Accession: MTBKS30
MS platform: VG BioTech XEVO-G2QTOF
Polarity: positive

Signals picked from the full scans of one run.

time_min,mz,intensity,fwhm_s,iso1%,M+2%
2.02,606.244,1.3e2,1,-,-
2.02,476.128,1.2e2,1,-,-
2.03,169.975,1.9e2,4,-,-
2.03,112.018,1.8e2,1,-,-
2.03,292.050,1.4e2,2,-,-
2.03,154.991,1.4e2,1,-,-
2.03,125.065,2.6e2,3,-,-
2.03,148.059,2.1e2,1,-,-
2.03,113.964,2.0e2,3,-,-
2.03,209.096,1.1e2,3,-,-
2.03,230.103,3.5e2,2,-,-
2.03,146.166,1.1e2,2,-,-
2.04,371.147,2.0e2,2,-,-
2.04,310.056,1.1e2,1,-,-
2.04,184.097,1.6e2,2,-,-
2.05,212.089,1.9e2,2,-,-
2.05,306.101,2.3e2,3,-,-
2.05,172.058,1.1e2,3,-,-
2.06,166.082,2.6e2,4,-,-
2.06,209.091,1.9e2,4,-,-
2.06,168.097,3.1e2,2,-,-
2.06,120.081,2.1e2,8,-,-
2.06,371.141,1.9e2,3,-,-
2.06,129.020,2.4e2,2,-,-
2.06,152.077,1.6e2,4,-,-
2.06,307.579,1.2e2,2,-,-
2.07,163.038,2.8e2,2,-,-
2.07,371.150,1.8e2,1,-,-
2.07,292.046,2.3e2,1,-,-
2.07,171.992,2.0e2,11,-,-
2.07,476.123,1.8e2,2,-,-
2.07,291.086,1.3e2,1,-,-
2.08,184.983,1.6e2,1,-,-
2.08,286.135,1.1e2,2,-,-
2.08,186.957,2.6e2,4,-,-
2.08,539.135,2.6e2,1,-,-
2.08,606.239,2.1e2,1,-,-
2.08,171.988,1.3e2,2,-,-
2.08,98.983,1.2e2,2,-,-
2.08,169.978,2.3e2,2,-,-
2.08,139.005,1.2e2,3,-,-
2.08,143.034,1.1e2,2,-,-
2.09,158.002,1.3e2,7,-,-
2.10,251.140,2.7e2,3,-,-
2.10,186.953,2.3e2,4,-,-
2.10,540.127,1.7e2,3,-,-
2.10,163.041,3.0e2,1,-,-
2.10,606.230,2.5e2,8,-,-
2.10,203.055,1.1e2,4,-,-
2.10,303.085,3.4e2,2,-,-
2.10,307.082,2.2e2,3,-,-
2.10,308.089,2.1e2,4,-,-
2.13,539.116,1.5e2,3,-,-
2.13,311.125,1.5e2,2,-,-
2.13,169.049,1.5e2,3,-,-
2.13,130.052,1.3e2,3,-,-
2.13,489.214,1.1e2,1,-,-
2.14,606.244,2.6e2,3,-,-
2.14,182.983,1.9e2,9,-,-
2.14,171.996,1.8e2,3,-,-
2.14,113.966,1.7e2,4,-,-
2.14,307.085,1.6e2,6,-,-
2.14,412.075,1.4e2,3,-,-
2.15,164.042,2.9e2,3,-,-
2.15,335.072,1.7e2,2,-,-
2.15,467.051,2.1e2,5,-,-
2.15,460.216,2.1e2,3,-,-
2.15,308.197,1.2e2,3,-,-
2.15,458.200,1.2e2,3,-,-
2.15,190.109,1.2e2,2,-,-
2.16,350.095,2.4e2,3,-,-
2.16,193.071,2.1e2,2,-,-
2.16,181.052,1.5e2,2,-,-
2.16,139.000,1.2e2,6,-,-
2.16,164.045,2.3e2,3,-,-
2.16,373.110,1.3e2,2,-,-
2.16,159.964,1.2e2,5,-,-
2.17,426.022,2.2e2,1,-,-
2.17,139.039,2.0e2,2,-,-
2.17,328.203,1.7e2,2,-,-
2.18,328.197,1.9e2,2,-,-
2.18,371.092,1.3e2,2,-,-
2.18,353.094,1.2e2,4,-,-
2.18,321.085,1.1e2,4,-,-
2.18,113.963,1.3e2,3,-,-
2.19,153.132,1.3e2,2,-,-
2.20,443.157,1.9e2,4,-,-
2.20,467.060,1.7e2,3,-,-
2.20,139.036,1.3e2,3,-,-
2.21,96.961,1.6e2,2,-,-
2.21,373.114,1.4e2,3,-,-
2.21,171.995,1.2e2,4,-,-
2.22,247.130,1.5e2,2,-,-
2.22,178.049,1.2e2,3,-,-
2.22,153.137,1.2e2,6,-,-
2.22,199.984,1.2e2,4,-,-
2.23,123.043,3.2e2,3,-,-
2.23,193.070,2.9e2,6,-,-
2.24,138.054,2.8e2,4,-,-
2.25,193.068,1.5e2,4,-,-
2.25,193.077,1.3e2,4,-,-
2.25,605.249,1.2e2,7,-,-
2.28,103.053,2.5e2,3,-,-
2.28,192.069,2.4e2,4,-,-
2.28,158.003,1.4e2,5,-,-
2.28,89.507,1.1e2,4,-,-
2.29,169.974,2.2e2,9,-,-
2.29,135.067,2.0e2,3,-,-
2.29,182.988,1.3e2,5,-,-
2.30,361.136,1.4e2,2,-,-
2.30,129.017,1.3e2,4,-,-
2.31,158.073,1.9e2,2,-,-
2.31,113.059,1.5e2,5,-,-
2.31,485.211,1.3e2,2,-,-
2.31,307.079,1.6e2,2,-,-
2.32,190.144,1.4e2,3,-,-
2.32,199.988,1.2e2,3,-,-
2.33,308.085,1.2e2,10,-,-
2.33,89.505,1.1e2,3,-,-
2.33,153.126,2.0e2,3,-,-
2.33,279.604,1.3e2,1,-,-
2.33,130.053,1.3e2,3,-,-
2.34,244.119,1.9e2,2,-,-
2.34,241.088,1.4e2,2,-,-
2.34,159.965,1.4e2,2,-,-
2.34,171.151,1.2e2,4,-,-
2.34,186.956,2.6e2,3,-,-
2.34,182.984,2.3e2,1,-,-
2.34,270.091,1.7e2,4,-,-
2.34,214.085,1.7e2,2,-,-
2.35,427.162,2.2e2,2,-,-
2.35,158.081,1.8e2,2,-,-
2.35,278.098,1.5e2,2,-,-
2.35,139.001,1.5e2,3,-,-
2.35,285.592,1.2e2,1,-,-
2.35,112.018,1.9e2,3,-,-
2.35,199.985,1.7e2,2,-,-
2.35,203.142,1.3e2,2,-,-
2.36,130.049,3.6e2,3,-,-
2.36,110.019,3.3e2,4,-,-
2.36,188.036,2.3e2,4,-,-
2.36,141.961,1.7e2,3,-,-
2.36,227.104,1.3e2,3,-,-
2.36,483.196,2.0e2,2,-,-
2.36,418.164,1.7e2,3,-,-
2.36,307.081,1.3e2,2,-,-
2.37,186.958,2.2e2,2,-,-
2.37,113.962,1.8e2,9,-,-
2.37,606.239,1.7e2,2,-,-
2.37,307.089,1.5e2,1,-,-
2.37,195.122,1.5e2,3,-,-
2.37,182.983,2.1e2,7,-,-
2.38,156.965,1.4e2,1,-,-
2.38,130.056,1.3e2,2,-,-
2.38,98.512,1.1e2,2,-,-
2.39,129.017,1.4e2,4,-,-
2.39,181.050,1.1e2,5,-,-
2.39,169.978,2.1e2,16,-,-
2.39,158.085,1.1e2,2,-,-
2.39,217.097,1.9e2,1,-,-
2.39,373.115,1.6e2,3,-,-
2.39,148.063,1.3e2,4,-,-
2.40,184.097,2.4e2,3,-,-
2.44,265.118,3.2e2,6,-,-
2.44,126.072,2.2e2,3,-,-
2.45,308.088,1.3e2,4,-,-
2.46,107.050,1.6e2,4,-,-
2.46,709.206,1.5e2,5,-,-
2.47,158.082,2.5e2,6,-,-
2.47,193.069,1.2e2,3,-,-
2.47,120.080,1.1e2,2,-,-
2.47,199.986,1.7e2,2,-,-
2.47,154.991,1.3e2,5,-,-
2.48,186.955,3.0e2,8,-,-
2.48,153.129,1.3e2,2,-,-
2.49,219.054,1.4e2,2,-,-
2.49,112.015,1.3e2,3,-,-
2.50,188.957,1.2e2,4,-,-
2.50,154.987,1.5e2,4,-,-
2.50,96.959,1.3e2,2,-,-
2.51,147.043,1.8e2,3,-,-
2.51,177.056,1.4e2,4,-,-
2.51,113.060,1.1e2,2,-,-
2.52,147.040,1.4e2,2,-,-
2.52,218.118,1.2e2,2,-,-
2.52,111.982,1.2e2,5,-,-
2.53,89.505,1.2e2,3,-,-
2.53,169.977,3.4e2,2,-,-
2.53,182.986,2.3e2,1,-,-
2.53,147.047,1.7e2,4,-,-
2.53,130.047,1.2e2,2,-,-
2.54,113.965,1.4e2,10,-,-
2.54,308.094,1.1e2,2,-,-
2.55,184.986,1.8e2,2,-,-
2.56,954.345,1.8e2,6,-,-
2.58,484.194,3.1e2,2,-,-
2.58,112.017,2.1e2,4,-,-
2.58,339.050,1.4e2,2,-,-
2.58,169.969,1.4e2,3,-,-
2.58,169.979,2.7e2,4,-,-
2.58,135.101,1.7e2,4,-,-
2.59,139.039,2.5e2,3,-,-
2.59,984.368,1.7e2,2,-,-
2.59,195.063,1.5e2,4,-,-
2.59,307.087,1.4e2,2,-,-
2.59,986.348,1.0e2,2,-,-
2.59,154.991,1.3e2,5,-,-
2.60,616.232,1.5e2,3,-,-
2.60,146.121,1.5e2,2,-,-
2.60,454.179,1.3e2,1,-,-
2.60,955.351,1.2e2,3,-,-
2.60,115.077,1.1e2,1,-,-
2.60,168.066,1.8e2,2,-,-
2.60,322.147,1.5e2,1,-,-
2.60,616.254,1.4e2,3,-,-
2.60,156.965,1.2e2,3,-,-
2.60,792.294,3.3e2,1,30,-
2.60,163.040,3.1e2,1,-,-
2.60,985.365,2.4e2,1,-,-
2.60,954.326,1.7e2,5,-,-
2.60,153.128,1.2e2,5,-,-
2.60,142.086,1.1e2,4,-,-
2.60,169.974,2.1e2,2,-,-
2.60,335.115,1.8e2,1,-,-
2.60,148.059,1.6e2,2,-,-
2.61,207.066,1.9e2,2,-,-
2.61,954.344,1.6e2,2,-,-
2.61,129.019,1.4e2,6,-,-
2.61,149.931,1.1e2,2,-,-
2.61,1015.385,1.1e2,2,-,-
2.61,202.951,3.3e2,8,-,-
2.61,792.289,2.8e2,2,65,-
2.61,454.195,2.0e2,3,-,-
2.61,163.036,1.9e2,1,-,-
2.62,985.343,1.6e2,2,-,-
2.62,111.020,3.4e2,9,-,-
2.62,206.042,1.7e2,2,-,-
2.62,822.308,1.5e2,2,-,-
2.62,647.259,1.6e2,1,-,-
2.62,127.076,1.2e2,2,-,-
2.62,485.208,1.1e2,1,-,-
2.63,519.135,1.6e2,1,-,-
2.63,153.091,1.4e2,9,-,-
2.63,96.961,1.2e2,2,-,-
2.63,113.963,2.4e2,5,-,-
2.63,158.004,1.6e2,2,-,-
2.63,484.208,1.4e2,4,-,-
2.63,322.151,1.2e2,2,-,-
2.64,115.074,1.2e2,2,-,-
2.64,474.110,2.8e2,2,-,-
2.64,308.089,1.4e2,4,-,-
2.64,199.991,1.2e2,4,-,-
2.64,130.053,1.1e2,3,-,-
2.64,137.057,1.8e2,2,-,-
2.64,822.283,1.5e2,5,-,-
2.65,89.507,1.1e2,8,-,-
2.65,186.956,2.8e2,8,-,-
2.66,499.120,3.5e2,1,-,-
2.66,726.216,2.7e2,4,-,-
2.66,803.120,2.3e2,4,-,-
2.66,181.047,2.2e2,3,-,-
2.66,518.142,1.4e2,1,-,-
2.66,136.060,1.2e2,3,-,-
2.67,707.189,3.2e2,4,-,-
2.67,517.117,2.8e2,4,-,-
2.67,747.156,2.7e2,3,55,-
2.67,736.151,1.8e2,4,-,-
2.67,723.168,1.3e2,7,-,-
2.68,341.064,3.0e2,3,-,-
2.68,171.993,2.2e2,4,-,-
2.68,154.989,1.9e2,5,-,-
2.68,141.955,1.2e2,3,-,-
2.68,762.102,1.2e2,4,-,-
2.69,516.131,2.4e2,3,-,-
2.69,708.184,2.3e2,5,-,-
2.69,148.058,1.2e2,4,-,-
2.69,115.076,1.2e2,6,-,-
2.70,248.128,2.7e2,2,-,-
2.70,659.177,1.2e2,10,-,-
2.70,144.081,1.7e2,5,-,-
2.71,165.055,2.2e2,3,-,-
2.72,724.209,1.4e2,5,-,-
2.75,182.986,2.1e2,4,-,-
2.75,169.046,2.1e2,4,-,-
2.75,199.986,1.6e2,4,-,-
2.75,382.060,1.1e2,3,-,-
2.75,402.581,2.3e2,3,-,-
2.75,762.116,2.2e2,5,-,-
2.75,804.124,1.5e2,6,-,-
2.75,394.586,1.2e2,6,-,-
2.76,726.224,3.1e2,4,-,-
2.76,808.118,2.6e2,3,40,-
2.76,708.205,2.1e2,1,-,-
2.76,308.091,1.2e2,1,-,-
2.77,808.106,2.6e2,7,39,-
2.77,747.133,1.2e2,4,-,-
2.78,692.218,1.5e2,2,-,-
2.78,130.052,1.3e2,4,-,-
2.78,692.156,3.2e2,2,-,-
2.78,273.063,1.5e2,8,-,-
2.78,693.169,1.4e2,6,-,-
2.78,676.153,1.2e2,4,-,-
2.79,169.976,2.2e2,9,-,-
2.79,708.159,1.8e2,4,-,-
2.80,659.152,1.5e2,4,-,-
2.81,159.092,2.7e2,3,-,-
2.81,658.172,2.6e2,5,-,-
2.81,192.065,2.2e2,5,-,-
2.82,209.096,1.4e2,5,-,-
2.82,221.093,1.1e2,3,-,-
2.83,190.084,2.3e2,3,-,-
2.83,181.083,1.9e2,3,-,-
2.84,913.286,2.6e2,5,-,-
2.84,748.158,1.5e2,4,-,-
2.84,130.065,3.1e2,6,-,-
2.84,202.949,2.7e2,5,-,-
2.84,148.058,2.2e2,5,-,-
2.84,661.153,1.8e2,4,64,-
2.84,487.121,1.2e2,5,-,-
2.85,747.143,3.4e2,5,-,-
2.85,723.179,1.6e2,2,54,-
2.85,727.217,1.6e2,4,-,-
2.86,355.102,3.4e2,4,-,-
2.86,707.161,2.8e2,6,-,-
2.86,708.175,2.5e2,5,-,-
2.86,381.556,1.3e2,10,-,-
2.86,735.645,1.2e2,4,132,-
2.89,705.180,2.8e2,8,41,-
2.89,447.116,2.8e2,6,-,-
2.89,803.138,1.7e2,6,-,-
2.89,711.184,1.7e2,5,-,-
2.89,174.089,1.7e2,6,-,-
2.89,403.572,1.6e2,6,-,-
2.89,531.108,1.6e2,5,-,-
2.89,737.157,1.2e2,4,-,-
2.89,382.061,2.0e2,5,-,-
2.89,402.579,2.0e2,6,-,-
2.89,112.018,1.8e2,8,-,-
2.89,154.993,1.5e2,6,-,-
2.89,724.208,1.4e2,2,-,-
2.90,295.063,2.3e2,4,-,-
2.90,693.190,1.9e2,5,-,-
2.90,131.049,1.2e2,4,-,-
2.90,89.505,1.2e2,5,-,-
2.91,130.964,3.3e2,6,-,-
2.91,705.150,2.2e2,6,-,-
2.91,658.163,2.1e2,3,-,-
2.91,487.115,1.8e2,5,-,-
2.91,169.975,2.2e2,5,-,-
2.91,723.176,1.7e2,2,-,-
2.91,659.151,1.6e2,5,-,-
2.91,712.194,1.1e2,5,-,-
2.92,692.200,2.8e2,2,-,-
2.92,188.069,1.2e2,4,-,-
2.93,721.165,1.6e2,3,-,-
2.93,674.146,1.4e2,8,-,-
2.93,356.232,1.3e2,3,-,-
2.94,127.075,1.9e2,2,-,-
2.94,158.002,1.7e2,3,-,-
2.94,202.956,1.6e2,2,-,-
2.95,234.139,1.3e2,2,-,-
2.95,111.018,2.4e2,4,-,-
2.95,349.122,1.4e2,3,-,-
2.95,154.991,1.4e2,2,-,-
2.95,171.148,1.3e2,3,-,-
2.96,658.154,2.8e2,1,-,-
2.96,466.110,1.4e2,3,-,-
2.96,139.038,1.3e2,3,-,-
2.96,182.989,1.9e2,2,-,-
2.96,407.139,1.1e2,2,-,-
2.96,402.073,1.1e2,2,-,-
2.96,354.096,2.4e2,2,-,-
2.96,327.112,1.4e2,2,-,-
2.96,710.225,1.2e2,2,-,-
2.97,353.079,2.5e2,2,-,-
2.97,153.087,1.6e2,1,-,-
2.98,385.119,1.8e2,1,-,-
2.98,387.155,1.5e2,2,-,-
2.98,113.967,1.3e2,2,-,-
2.99,169.977,3.2e2,1,-,-
2.99,577.163,1.6e2,1,-,-
2.99,341.143,1.6e2,1,-,-
2.99,370.076,1.4e2,2,-,-
2.99,661.167,1.3e2,2,-,-
2.99,595.169,3.7e2,3,42,-
2.99,181.048,3.2e2,3,-,-
2.99,707.194,2.9e2,1,-,-
2.99,182.985,2.4e2,3,-,-
2.99,577.150,1.6e2,1,-,-
2.99,179.035,1.5e2,2,-,-
2.99,110.019,3.4e2,2,-,-
2.99,186.956,2.9e2,2,-,-
2.99,391.034,1.5e2,2,-,-
2.99,370.104,1.2e2,1,-,-
2.99,180.101,2.1e2,2,-,-
2.99,341.130,1.7e2,1,-,-
2.99,141.962,1.5e2,1,-,-
2.99,135.042,1.5e2,3,-,-
2.99,98.984,1.2e2,3,-,-
2.99,393.051,1.1e2,1,-,-
